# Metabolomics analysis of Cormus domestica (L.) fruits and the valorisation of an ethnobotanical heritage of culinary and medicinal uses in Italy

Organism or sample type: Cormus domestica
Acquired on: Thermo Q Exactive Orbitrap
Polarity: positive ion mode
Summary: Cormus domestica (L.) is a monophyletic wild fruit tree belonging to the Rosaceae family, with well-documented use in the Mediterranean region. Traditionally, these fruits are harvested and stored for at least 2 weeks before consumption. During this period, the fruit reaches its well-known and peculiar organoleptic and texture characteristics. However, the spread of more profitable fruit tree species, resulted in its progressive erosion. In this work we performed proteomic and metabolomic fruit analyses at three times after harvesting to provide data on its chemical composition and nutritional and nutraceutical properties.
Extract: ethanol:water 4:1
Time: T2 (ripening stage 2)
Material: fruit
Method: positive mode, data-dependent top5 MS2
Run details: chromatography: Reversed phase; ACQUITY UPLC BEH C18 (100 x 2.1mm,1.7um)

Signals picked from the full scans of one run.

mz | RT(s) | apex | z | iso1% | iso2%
181.0495 | 320 | 7.2e5 | - | - | -
135.0439 | 320 | 6.9e5 | - | - | -
326.1808 | 320 | 6.9e5 | - | - | -
348.7726 | 321 | 2.6e6 | - | - | -
369.1519 | 321 | 7.3e6 | 1 | 17 | -
498.4011 | 321 | 5.5e6 | 1 | 26 | -
470.3700 | 321 | 2.3e6 | - | - | -
213.1457 | 321 | 1.6e6 | - | - | -
364.1965 | 321 | 1.2e6 | - | - | -
173.1535 | 321 | 8.5e5 | - | - | -
232.1542 | 322 | 2.3e6 | - | - | -
239.0888 | 322 | 1.4e6 | - | - | -
265.1420 | 322 | 1.1e6 | - | - | -
215.1277 | 322 | 9.1e5 | - | - | -
197.0781 | 323 | 1.6e6 | - | - | -
553.2463 | 323 | 1.2e6 | - | - | -
171.1018 | 323 | 1.1e6 | - | - | -
157.0859 | 323 | 1.0e6 | - | - | -
305.1358 | 323 | 6.9e5 | - | - | -
285.1308 | 324 | 3.1e6 | - | - | -
503.2096 | 324 | 2.6e6 | 1 | 26 | -
357.1518 | 324 | 2.0e6 | - | - | -
287.1464 | 324 | 1.2e6 | - | - | -
337.1620 | 324 | 1.1e6 | - | - | -
347.1675 | 325 | 5.7e6 | - | - | -
343.1362 | 325 | 4.5e6 | - | - | -
461.1440 | 325 | 3.1e6 | - | - | -
373.1831 | 325 | 2.3e6 | - | - | -
311.1464 | 325 | 2.3e6 | - | - | -
417.1728 | 325 | 1.9e6 | - | - | -
141.0908 | 325 | 1.9e6 | - | - | -
221.1145 | 325 | 1.6e6 | - | - | -
338.1808 | 325 | 1.6e6 | - | - | -
211.0936 | 325 | 1.1e6 | - | - | -
584.4378 | 326 | 3.5e6 | 1 | 27 | -
173.9847 | 326 | 2.7e6 | - | - | -
449.1779 | 326 | 1.1e6 | - | - | -
336.2015 | 326 | 1.1e6 | - | - | -
297.1308 | 326 | 9.9e5 | - | - | -
364.2327 | 326 | 6.8e5 | - | - | -
377.2168 | 326 | 3.9e6 | - | - | -
292.7226 | 326 | 3.1e6 | - | - | -
215.1640 | 326 | 2.7e6 | - | - | -
281.0994 | 326 | 1.8e6 | - | - | -
197.1535 | 326 | 1.8e6 | - | - | -
331.1726 | 327 | 2.7e6 | - | - | -
352.2328 | 327 | 1.3e6 | - | - | -
345.1309 | 327 | 8.8e5 | - | - | -
324.2015 | 327 | 7.7e5 | - | - | -
209.1146 | 328 | 7.3e6 | 1 | 10 | -
453.1728 | 328 | 3.9e6 | - | - | -
246.1698 | 328 | 3.2e6 | - | - | -
187.1327 | 328 | 3.1e6 | - | - | -
274.2011 | 328 | 3.0e6 | - | - | -
229.1425 | 328 | 2.6e6 | - | - | -
448.2174 | 328 | 2.1e6 | - | - | -
143.0337 | 328 | 1.9e6 | - | - | -
257.1720 | 328 | 1.4e6 | - | - | -
193.1223 | 328 | 1.3e6 | - | - | -
327.1413 | 328 | 1.3e6 | - | - | -
366.2119 | 328 | 7.6e5 | - | - | -
227.1639 | 328 | 7.5e5 | - | - | -
369.1518 | 329 | 4.6e6 | 1 | 17 | -
517.2253 | 329 | 4.6e6 | 1 | 23 | -
411.1987 | 329 | 1.6e6 | - | - | -
443.2249 | 329 | 1.6e6 | - | - | -
495.2431 | 329 | 1.4e6 | - | - | -
171.1378 | 330 | 1.2e6 | - | - | -
342.0601 | 330 | 8.3e5 | - | - | -
129.1272 | 330 | 8.0e5 | - | - | -
549.0549 | 330 | 7.4e5 | - | - | -
951.1792 | 330 | 5.1e6 | 1 | 46 | -
301.0341 | 330 | 3.0e6 | 1 | 18 | -
268.0415 | 330 | 2.9e6 | 2 | 27 | -
269.1358 | 330 | 1.8e6 | - | - | -
484.0760 | 330 | 1.8e6 | - | - | -
272.5416 | 330 | 1.7e6 | - | - | -
482.2592 | 330 | 1.4e6 | - | - | -
339.1413 | 330 | 1.3e6 | - | - | -
267.1587 | 330 | 1.2e6 | - | - | -
443.1909 | 330 | 1.1e6 | - | - | -
503.0585 | 330 | 1.1e6 | - | - | -
361.1640 | 330 | 1.0e6 | - | - | -
439.1936 | 330 | 9.4e5 | - | - | -
327.1777 | 330 | 8.2e5 | - | - | -
389.1779 | 331 | 4.5e6 | 1 | 18 | -
260.1855 | 331 | 3.7e6 | 1 | 14 | -
205.1433 | 331 | 3.0e6 | - | - | -
232.1541 | 331 | 1.7e6 | - | - | -
97.0647 | 331 | 1.4e6 | - | - | -
141.1272 | 331 | 1.1e6 | - | - | -
384.2225 | 331 | 1.1e6 | - | - | -
207.0987 | 331 | 1.1e6 | - | - | -
485.0673 | 331 | 8.4e5 | - | - | -
289.1644 | 332 | 3.0e6 | - | - | -
635.2518 | 332 | 1.6e6 | - | - | -
215.1279 | 332 | 1.2e6 | - | - | -
307.1514 | 332 | 7.5e5 | - | - | -
345.1518 | 333 | 3.9e6 | - | - | -
325.0572 | 333 | 2.9e6 | 2 | 24 | -
